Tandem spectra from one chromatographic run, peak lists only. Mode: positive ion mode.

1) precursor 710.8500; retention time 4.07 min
Intense [> 33 %] at m/z 692.0901, 693.1223.
Moderate [8–33 %] at m/z 656.4357, 665.1687, 675.5358, 701.9341.
Faint [≤ 8 %] at m/z 328.0030, 342.1398, 367.4002, 369.0816, 387.1215, 493.4710, 521.2444, 530.0568, 624.0558, 629.9471, 639.0468, 649.4008, 663.4720, 664.0630, 666.3260, 667.2154, 668.0937, 674.0426, 674.8839, 680.6147, 681.2975, 682.0934.

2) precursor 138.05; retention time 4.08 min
Intense [> 33 %] at m/z 95.9357, 109.8877, 119.8789, 121.0184.
Moderate [8–33 %] at m/z 81.9756, 94.9652, 96.8586, 110.9139, 117.0370, 129.0607.
Faint [≤ 8 %] at m/z 67.0128, 69.0199, 71.9921, 82.9226, 97.9370, 109.0452.

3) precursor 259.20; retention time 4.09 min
Intense [> 33 %] at m/z 111.9722, 241.0798.
Moderate [8–33 %] at m/z 189.1226, 200.0961, 213.0472, 242.0477.
Faint [≤ 8 %] at m/z 93.9114, 130.0849, 138.0433, 171.0819, 172.0710, 182.0814, 195.0923, 199.0528, 214.1258, 215.0428, 216.1188, 217.1263, 223.1179, 224.0735, 227.0948, 229.1251, 231.0027, 240.1985, 250.2388.

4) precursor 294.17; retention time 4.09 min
Intense [> 33 %] at m/z 276.0645.
Moderate [8–33 %] at m/z 206.0726, 208.0943, 234.1173, 248.0427, 249.0097, 250.0276, 258.0901, 277.0905.
Faint [≤ 8 %] at m/z 187.9347, 204.1200, 220.1610, 221.2079, 229.9998, 231.2192, 231.9895, 233.2397, 235.0963, 236.0947, 238.1831, 250.9582, 252.1689, 259.1012, 262.1958, 263.1148, 264.0157, 266.2558, 275.2097.

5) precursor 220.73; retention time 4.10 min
Intense [> 33 %] at m/z 175.0642, 202.0489, 203.0980.
Moderate [8–33 %] at m/z 89.8939, 173.9702, 175.9515, 184.1708, 193.1749, 203.9971.
Faint [≤ 8 %] at m/z 116.0238, 137.1214, 147.0806, 148.0717, 160.0280, 161.1215, 162.0875, 163.9760, 165.0249, 177.0412, 178.0623, 179.1118, 185.1965, 187.9728, 189.1565, 190.0363, 191.1349, 192.1097, 211.9236.

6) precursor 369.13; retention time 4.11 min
Intense [> 33 %] at m/z 351.1271.
Moderate [8–33 %] at m/z 323.0680, 333.0118, 350.1808, 352.0920.
Faint [≤ 8 %] at m/z 280.1541, 290.2210, 305.1390, 307.1237, 308.0534, 309.1412, 310.1711, 321.1515, 322.1265, 324.1596, 325.2667, 332.0357, 334.2147, 338.2845, 339.2767, 369.1310.

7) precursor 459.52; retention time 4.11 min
Intense [> 33 %] at m/z 441.0965, 442.1014.
Moderate [8–33 %] at m/z 413.0389, 415.1953, 416.0293, 422.9776, 424.0077, 429.1586.
Faint [≤ 8 %] at m/z 310.1833, 361.0869, 369.2731, 378.2047, 379.0424, 381.0810, 382.1418, 387.2431, 395.0842, 397.1274, 398.0625, 399.3381, 399.9218, 404.7555, 406.2580, 413.8913, 425.1377, 431.1920, 432.0903, 443.0741.

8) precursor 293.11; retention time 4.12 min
Intense [> 33 %] at m/z 274.1299, 275.0280.
Moderate [8–33 %] at m/z 231.0430, 247.0798, 248.1067, 249.1411, 263.0943, 276.1966, 293.1059.
Faint [≤ 8 %] at m/z 163.0147, 175.0004, 205.0236, 207.0200, 213.0667, 219.1609, 229.0756, 230.0663, 232.1279, 233.0794, 234.1778, 246.1443, 250.0554, 256.1331, 257.1325, 260.0631, 261.0357, 261.9926, 265.1064.

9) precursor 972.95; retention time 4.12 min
Intense [> 33 %] at m/z 928.1989, 952.3764, 954.0815.
Moderate [8–33 %] at m/z 358.3360, 379.9861, 399.0641, 415.4041, 436.4672, 438.1814, 452.2474, 452.7768, 460.0284, 506.1977, 517.1644, 521.6527, 535.9245, 548.1776, 556.1433, 598.8945, 616.1383, 629.4140, 631.8519, 770.2481, 892.2693, 898.9471, 936.2554, 937.1142, 951.8217.

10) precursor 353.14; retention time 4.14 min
Intense [> 33 %] at m/z 335.0716.
Moderate [8–33 %] at m/z 307.0744, 309.0904, 316.9950, 334.2168, 336.1367.
Faint [≤ 8 %] at m/z 265.2262, 289.1286, 290.1484, 291.1884, 292.1296, 293.1123, 305.1041, 306.1678, 308.0703, 310.0644, 323.1726, 325.0099.

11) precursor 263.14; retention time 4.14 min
Intense [> 33 %] at m/z 217.1048, 245.0962.
Moderate [8–33 %] at m/z 203.0886, 218.0740, 219.1165, 233.1421, 235.1165, 244.1181, 246.0506.
Faint [≤ 8 %] at m/z 159.9825, 176.0518, 177.0563, 189.9476, 198.8585, 200.1497, 201.0237, 202.0358, 204.0232, 205.1031, 216.0793, 220.0449, 221.0244, 227.1229, 231.0928, 232.0876, 234.1183, 236.1101.

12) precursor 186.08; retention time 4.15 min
Intense [> 33 %] at m/z 167.9965.
Moderate [8–33 %] at m/z 125.9366, 139.9728, 143.9908.
Faint [≤ 8 %] at m/z 98.0464, 109.9680, 111.9720, 113.9569, 115.9723, 126.9737, 137.8834, 139.0476, 142.1297, 143.1310, 154.0289, 155.9554, 158.1142, 169.0351.

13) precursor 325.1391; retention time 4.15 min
Intense [> 33 %] at m/z 307.1234.
Moderate [8–33 %] at m/z 268.0729, 269.1541, 279.1545, 281.1761, 289.0711, 295.1915, 308.1780.
Faint [≤ 8 %] at m/z 251.1442, 261.1164, 263.0684, 265.0450, 266.1259, 280.0540, 283.0301, 297.1338.

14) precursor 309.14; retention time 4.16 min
Intense [> 33 %] at m/z 291.1103.
Moderate [8–33 %] at m/z 263.0508, 265.0667, 273.0691, 279.0943, 290.1320, 292.1465.
Faint [≤ 8 %] at m/z 221.1275, 235.1675, 245.0634, 247.1203, 248.0136, 249.1172, 261.0650, 262.0788, 264.0880, 266.1527, 274.1328, 278.2231, 280.0991, 281.0945.

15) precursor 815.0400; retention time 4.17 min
Intense [> 33 %] at m/z 735.0173, 796.3342, 797.0759.
Moderate [8–33 %] at m/z 313.1608, 355.9213, 358.2812, 421.0808, 429.0647, 443.1544, 531.8316, 533.0574, 536.1993, 610.3169, 625.3376, 639.1985, 656.2170, 666.3937, 668.2955, 689.9091, 706.2236, 752.3715, 753.2177, 765.3441, 769.3171, 771.1364, 785.1188, 790.7805, 797.6656.

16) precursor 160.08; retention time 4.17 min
Intense [> 33 %] at m/z 118.0228, 141.9840.
Moderate [8–33 %] at m/z 98.0173, 100.0031, 114.0986, 115.8759, 124.1151, 129.8845, 132.0681, 151.0050.
Faint [≤ 8 %] at m/z 73.9141, 76.0047, 85.9066, 87.9891, 98.9432, 101.0006, 101.9904, 112.8981, 115.0439, 119.0837, 143.0512, 144.0103.

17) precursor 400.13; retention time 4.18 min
Intense [> 33 %] at m/z 382.0915.
Moderate [8–33 %] at m/z 354.0907, 356.1663, 364.0073, 365.1018, 383.0985.
Faint [≤ 8 %] at m/z 214.1522, 268.2118, 286.1308, 326.0906, 336.1982, 340.1214, 346.2012, 355.3116, 357.2140, 370.1320, 372.0934, 381.1422.

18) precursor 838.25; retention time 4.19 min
Intense [> 33 %] at m/z 794.1542, 819.9590.
Moderate [8–33 %] at m/z 335.3176, 382.4676, 383.9267, 398.9276, 409.0006, 428.3915, 447.3043, 459.1846, 467.1241, 468.1740, 480.4947, 500.2430, 516.9849, 561.9756, 660.2277, 676.3162, 689.5990, 706.5878, 733.2339, 739.7584, 774.0071, 790.1560, 791.3142, 802.0803, 827.9025, 828.6626.

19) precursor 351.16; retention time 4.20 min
Intense [> 33 %] at m/z 333.1455.
Moderate [8–33 %] at m/z 289.1298, 305.1642, 307.0839, 315.1372, 332.1476, 334.0766.
Faint [≤ 8 %] at m/z 287.2099, 288.0406, 290.0817, 291.1831, 304.0376, 306.1964, 308.1791, 316.0479, 320.2083, 321.1248, 323.1387.

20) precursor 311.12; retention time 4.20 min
Intense [> 33 %] at m/z 293.0712.
Moderate [8–33 %] at m/z 249.2113, 265.0185, 267.0320, 275.0916, 281.0714, 294.0553.
Faint [≤ 8 %] at m/z 220.9291, 237.0162, 247.2139, 250.1055, 251.0269, 253.1798, 266.1458, 283.0009.

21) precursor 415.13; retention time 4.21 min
Intense [> 33 %] at m/z 397.0452.
Moderate [8–33 %] at m/z 368.9929, 371.1768, 379.1067, 396.2120, 398.0602.
Faint [≤ 8 %] at m/z 314.9730, 335.0347, 343.1200, 351.1142, 352.0966, 353.1670, 355.0964, 361.1311, 368.2193, 370.0502, 372.1580, 380.0818, 384.2633, 385.1853, 387.1443, 406.0103.

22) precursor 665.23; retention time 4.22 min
Intense [> 33 %] at m/z 647.1331.
Moderate [8–33 %] at m/z 559.8010, 603.2277, 618.0906, 619.2487, 621.0967, 628.7162, 629.2866, 646.2464, 648.0267.
Faint [≤ 8 %] at m/z 411.3092, 470.1375, 520.8976, 533.2769, 534.5855, 538.4349, 547.1252, 559.2143, 567.1351, 577.1356, 604.1119, 605.2533, 620.3311, 627.6532, 635.2692, 636.7814, 648.9719, 650.8656.

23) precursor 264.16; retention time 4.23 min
Intense [> 33 %] at m/z 246.0608.
Moderate [8–33 %] at m/z 204.1206, 218.0704, 220.0846, 247.0182.
Faint [≤ 8 %] at m/z 150.0780, 158.0208, 160.1640, 178.0765, 188.2206, 190.1352, 191.1050, 200.1325, 202.0683, 205.0628, 206.1096, 218.9814, 221.0899, 222.1209, 227.9999, 234.0759, 235.0042, 236.1402, 249.0497.

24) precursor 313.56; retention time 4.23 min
Intense [> 33 %] at m/z 295.0951, 296.0714.
Moderate [8–33 %] at m/z 254.0303, 267.0630, 268.0091, 269.1212, 277.0409.
Faint [≤ 8 %] at m/z 224.0765, 225.2252, 232.0471, 232.9138, 234.1947, 240.0154, 249.0709, 250.1585, 251.0520, 252.0264, 253.1064, 255.0929, 270.0415, 272.0054, 278.0535, 281.2872, 281.9809, 283.1784, 285.1444, 286.2193, 296.9995.

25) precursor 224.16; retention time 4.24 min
Intense [> 33 %] at m/z 206.0169.
Moderate [8–33 %] at m/z 163.9846, 178.0929, 179.9998, 207.0412.
Faint [≤ 8 %] at m/z 110.0510, 121.0543, 124.0436, 126.0675, 136.1382, 150.1264, 162.1036, 165.0370, 166.0244, 168.0559, 171.1149, 179.1322, 181.1404, 181.9268, 188.0584, 192.1221, 194.1258, 196.0424, 205.2268.

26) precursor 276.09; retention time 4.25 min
Intense [> 33 %] at m/z 258.0600.
Moderate [8–33 %] at m/z 216.1009, 230.0459, 231.1441, 232.0180, 240.0623, 257.0693, 259.0062.
Faint [≤ 8 %] at m/z 148.0460, 162.0478, 176.1668, 177.1882, 180.9870, 182.0945, 187.9907, 198.2111, 202.0011, 212.2371, 214.0419, 217.1430, 229.0735, 233.1983, 234.1135, 241.0434, 244.0034, 245.1294, 246.1232, 247.9871.

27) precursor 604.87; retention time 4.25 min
Intense [> 33 %] at m/z 569.0589, 586.1830, 587.0848.
Moderate [8–33 %] at m/z 541.0139, 542.2209, 558.1989, 560.2138, 561.2755, 568.1351, 588.0352.
Faint [≤ 8 %] at m/z 227.0149, 434.2328, 515.8774, 522.2928, 523.0952, 526.1748, 529.2359, 539.8184, 543.1581, 551.0938, 559.0285, 560.7451, 569.8857, 572.1795, 574.2186, 575.2767, 585.2487, 595.2349.

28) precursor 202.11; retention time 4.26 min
Intense [> 33 %] at m/z 184.0653, 184.9736.
Moderate [8–33 %] at m/z 140.1223, 142.0499, 156.0818, 160.0133, 172.0648, 174.1518.
Faint [≤ 8 %] at m/z 70.9326, 84.0289, 96.0636, 98.0712, 99.0554, 103.9648, 111.8691, 124.0651, 126.0927, 127.0083, 127.8976, 129.9095, 139.1265, 140.9388, 142.8231, 146.1526, 157.1318, 159.1362, 166.0423, 170.0540.

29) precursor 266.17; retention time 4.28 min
Intense [> 33 %] at m/z 248.0138.
Moderate [8–33 %] at m/z 220.0392, 222.0877, 238.0244, 248.8412.
Faint [≤ 8 %] at m/z 138.1716, 166.0711, 168.0542, 174.1571, 177.1619, 178.0305, 189.2377, 191.9436, 201.0179, 202.1917, 204.1806, 205.1396, 206.0874, 207.1818, 208.0628, 221.0361, 224.0424, 230.1292, 236.0149, 256.9801.

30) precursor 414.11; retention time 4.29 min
Intense [> 33 %] at m/z 396.0883.
Moderate [8–33 %] at m/z 352.2156, 368.0646, 378.0989, 395.1421, 397.0393.
Faint [≤ 8 %] at m/z 334.1359, 336.1995, 350.9748, 354.0521, 360.0176, 369.1607, 370.1754, 371.2704, 377.1848, 378.9915, 383.1404, 384.0910, 386.1263.

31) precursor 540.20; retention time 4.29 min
Intense [> 33 %] at m/z 522.1432.
Moderate [8–33 %] at m/z 494.1794, 496.2014, 504.0436, 504.9244, 521.2579, 523.1820.
Faint [≤ 8 %] at m/z 330.7646, 417.0941, 442.0428, 448.2179, 450.2841, 453.2757, 458.2219, 459.8495, 462.9915, 466.4159, 476.0834, 478.2691, 486.9943, 492.0345, 497.1284, 508.2493, 509.1115, 510.1855, 524.7360, 530.3831, 531.1398.

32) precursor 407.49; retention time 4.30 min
Intense [> 33 %] at m/z 389.0561, 390.0845.
Moderate [8–33 %] at m/z 345.1465, 361.2411, 362.1339, 363.1586, 372.2098, 377.1702.
Faint [≤ 8 %] at m/z 290.1078, 303.9599, 314.2343, 319.2234, 329.2122, 333.1985, 334.0519, 343.0590, 344.0526, 346.1201, 347.2138, 348.1026, 349.0818, 364.1221, 371.1745, 375.1471, 378.1555, 379.0402, 383.8431, 391.1295.

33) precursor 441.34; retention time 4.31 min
Intense [> 33 %] at m/z 423.0614, 424.0464.
Moderate [8–33 %] at m/z 395.0612, 397.2711, 405.0540.
Faint [≤ 8 %] at m/z 369.1661, 376.9951, 379.1506, 381.1490, 382.1020, 396.1802, 406.0511, 411.1469, 412.0747, 413.1561, 425.1128.

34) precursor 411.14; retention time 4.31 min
Intense [> 33 %] at m/z 393.0728.
Moderate [8–33 %] at m/z 349.1986, 365.1026, 367.1779, 375.1031, 392.1042, 394.0083.
Faint [≤ 8 %] at m/z 347.1365, 351.0598, 357.1021, 366.2207, 368.2271, 376.0201, 381.1894, 382.1581, 383.1326, 402.2708.

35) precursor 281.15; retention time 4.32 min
Intense [> 33 %] at m/z 263.0180.
Moderate [8–33 %] at m/z 235.0661, 237.0689, 251.0678, 262.1647, 264.0814.
Faint [≤ 8 %] at m/z 137.9772, 162.1324, 181.0553, 191.1268, 207.0676, 208.0501, 217.0132, 218.9710, 220.2532, 221.2134, 223.0401, 234.2756, 236.0410, 239.1651, 245.0164, 246.3095, 249.2971, 253.0848.

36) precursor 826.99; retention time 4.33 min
Intense [> 33 %] at m/z 808.1039, 809.0848.
Moderate [8–33 %] at m/z 354.1190, 435.8872, 461.1577, 578.2351, 704.9598, 739.3830, 756.2738, 782.2513, 790.2072, 791.0502, 797.4625.
Faint [≤ 8 %] at m/z 347.1863, 400.8499, 406.4701, 416.3132, 450.9564, 453.1477, 465.9475, 588.0876, 636.8529, 640.1406, 723.1553, 751.2295, 762.2469, 780.1686, 796.7072.

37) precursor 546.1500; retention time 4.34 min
Intense [> 33 %] at m/z 528.1437.
Moderate [8–33 %] at m/z 493.0717, 497.1483, 500.0872, 509.9962, 510.8680, 527.1018, 528.9886.
Faint [≤ 8 %] at m/z 263.1008, 309.2067, 327.2889, 431.2636, 440.1158, 443.0933, 456.8753, 464.8836, 466.1733, 482.0632, 483.2154, 484.1662, 486.1962, 487.0224, 501.3481, 502.3233, 509.0827, 514.4526, 517.2187, 537.3672.

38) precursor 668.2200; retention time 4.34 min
Intense [> 33 %] at m/z 624.3004, 650.0779.
Moderate [8–33 %] at m/z 606.2236, 623.4761, 632.0988, 650.7054, 651.2595.
Faint [≤ 8 %] at m/z 272.2894, 324.2351, 450.0899, 451.6824, 472.2005, 503.9420, 553.9111, 556.1030, 588.1826, 604.0366, 607.0317, 614.3537, 615.1147, 622.1097, 622.9124, 627.2285, 632.7294, 633.3955, 638.2593, 647.3504, 659.4614.

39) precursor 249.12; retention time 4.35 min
Intense [> 33 %] at m/z 231.0760.
Moderate [8–33 %] at m/z 203.0682, 204.0674, 205.0931, 206.0456, 219.1644, 221.1877, 230.1207, 232.0411.
Faint [≤ 8 %] at m/z 111.8650, 138.1262, 160.9156, 161.9931, 163.0764, 174.8588, 176.9276, 187.0314, 188.0726, 189.0415, 190.0562, 190.9447, 193.0015, 206.9802, 213.1521, 220.1851, 233.0943, 234.0010, 240.2484.

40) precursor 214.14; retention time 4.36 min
Intense [> 33 %] at m/z 168.0864, 196.0485.
Faint [≤ 8 %] at m/z 109.9754, 111.0462, 128.1028, 136.0538, 140.0107, 152.1972, 154.0840, 155.0260, 156.0270, 158.0181, 170.1208, 170.9548, 172.2048, 173.0735, 178.1172, 184.0937, 186.0433, 195.1771, 197.1381, 205.0489, 211.9362.

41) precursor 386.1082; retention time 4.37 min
Intense [> 33 %] at m/z 368.1058.
Moderate [8–33 %] at m/z 340.0364, 342.0361, 350.1017, 350.9316, 369.0476.
Faint [≤ 8 %] at m/z 298.0768, 306.2437, 314.1889, 322.1330, 323.0675, 326.1880, 332.1601, 341.1347, 353.7742, 356.1429, 358.1641, 367.2479.

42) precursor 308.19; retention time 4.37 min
Intense [> 33 %] at m/z 290.0652, 291.0811.
Moderate [8–33 %] at m/z 204.0561, 262.1194, 264.0939, 278.2169.
Faint [≤ 8 %] at m/z 208.1550, 220.1985, 222.0191, 229.1618, 234.1709, 236.2204, 237.0638, 244.1468, 246.0854, 247.2201, 248.1723, 249.1220, 250.2630, 263.0882, 265.0660, 266.0354, 271.9144, 273.0507, 276.1045, 279.1624, 280.0415, 289.1679.

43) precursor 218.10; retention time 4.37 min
Intense [> 33 %] at m/z 172.0673, 200.0545.
Moderate [8–33 %] at m/z 130.1088, 158.0569, 167.9855, 174.0414, 176.0668, 185.9859, 187.9063, 189.9722, 201.0678.
Faint [≤ 8 %] at m/z 84.0266, 97.9546, 126.0744, 137.8573, 140.0564, 154.0598, 155.9816, 159.0921, 169.9912, 175.0427, 182.1011, 187.0819, 195.1423, 199.1629, 203.1200, 209.1172.

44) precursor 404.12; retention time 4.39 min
Intense [> 33 %] at m/z 386.0749, 386.9569.
Moderate [8–33 %] at m/z 342.1187, 358.1033, 360.1469, 368.1957, 368.9900.
Faint [≤ 8 %] at m/z 301.1305, 324.1470, 330.1851, 332.9441, 340.1630, 341.0120, 342.9030, 344.1434, 345.2829, 350.3082, 351.0354, 357.0571, 359.1577, 361.0587, 362.0083, 372.3134, 372.9899, 374.1778, 375.1988, 376.0995, 394.7156.

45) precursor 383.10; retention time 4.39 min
Intense [> 33 %] at m/z 365.0792.
Moderate [8–33 %] at m/z 336.9571, 339.1132, 347.0849, 366.1918.
Faint [≤ 8 %] at m/z 265.1109, 295.0243, 302.9774, 319.2598, 320.0588, 321.0867, 322.1237, 322.9683, 329.1501, 336.0709, 337.9645, 348.1115, 352.7480, 353.2840, 355.0831.

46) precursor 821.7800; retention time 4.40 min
Intense [> 33 %] at m/z 802.8588, 803.5129, 804.0854.
Moderate [8–33 %] at m/z 324.2755, 369.2296, 422.9158, 438.0705, 463.8226, 509.2303, 512.0801, 518.3897, 567.4343, 591.4056, 617.4548, 676.2488, 685.9048, 702.3336, 720.3177, 724.4033, 729.1976, 741.0758, 759.3392, 777.0626, 777.8067, 785.1165, 786.0146, 800.9800, 804.7381.

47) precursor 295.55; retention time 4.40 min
Intense [> 33 %] at m/z 277.0411, 278.0818.
Moderate [8–33 %] at m/z 249.0253, 250.1130, 251.0777, 265.0806.
Faint [≤ 8 %] at m/z 180.0184, 192.9897, 207.1454, 209.1558, 221.0340, 223.1588, 231.0633, 231.9667, 233.0937, 234.1721, 235.0153, 236.1967, 237.1434, 248.0973, 252.0736, 253.0004, 259.0827, 260.1890, 261.2635, 266.2605, 267.1910, 279.0890.

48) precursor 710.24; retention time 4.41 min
Intense [> 33 %] at m/z 692.0359.
Moderate [8–33 %] at m/z 451.4020, 578.5430, 620.0452, 630.2383, 648.3090, 661.0210, 666.0280, 674.2477, 691.1814, 692.7892, 693.3147.
Faint [≤ 8 %] at m/z 260.8795, 265.3274, 298.1371, 340.9613, 352.3155, 383.4160, 435.3932, 446.1306, 521.2031, 522.4401, 533.8561, 610.8776, 636.2584, 646.2038, 675.0761, 680.1547.

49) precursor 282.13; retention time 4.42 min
Intense [> 33 %] at m/z 236.0778, 264.1550.
Moderate [8–33 %] at m/z 191.0804, 218.0864, 222.0518, 223.9912, 238.2231, 240.0711, 246.0796, 263.0905.
Faint [≤ 8 %] at m/z 148.9458, 169.9657, 192.2062, 194.2013, 204.0952, 206.0922, 208.0641, 209.9506, 212.0625, 220.1154, 221.1136, 223.1083, 234.1658, 237.1131, 247.0766, 252.1381, 253.9625, 265.0421.

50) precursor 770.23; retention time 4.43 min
Intense [> 33 %] at m/z 751.9363.
Moderate [8–33 %] at m/z 373.9444, 378.1295, 515.8290, 558.2288, 567.2206, 586.1924, 588.1320, 594.1443, 708.3318, 716.0784, 726.0190, 734.5614, 742.0183, 743.2288, 752.8488, 753.4890, 761.3800.
Faint [≤ 8 %] at m/z 276.1571, 314.9617, 338.2166, 554.3861, 605.4000, 638.3447, 697.0000, 697.8995, 717.0311, 725.4259.

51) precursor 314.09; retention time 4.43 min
Intense [> 33 %] at m/z 296.0473.
Moderate [8–33 %] at m/z 268.0483, 270.0904, 278.0613, 296.9423.
Faint [≤ 8 %] at m/z 186.1039, 223.9051, 225.0746, 232.1084, 250.1714, 251.2445, 252.2478, 254.1162, 269.0065, 271.0610, 279.0834, 282.2556, 284.2784, 286.2558, 304.6748.

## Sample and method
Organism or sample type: Ircinia campana
Acquired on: 7T LTQ FT Ultra, Thermo Fisher Scientific
This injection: treatment: inhalant reef water; setting: near-shore hard bottom reef; material: seawater dissolved organic matter extract; method: reverse phase LC, positive ESI, FT-ICR
Project: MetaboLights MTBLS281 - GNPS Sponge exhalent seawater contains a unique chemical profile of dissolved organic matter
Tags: Coral reef sea water
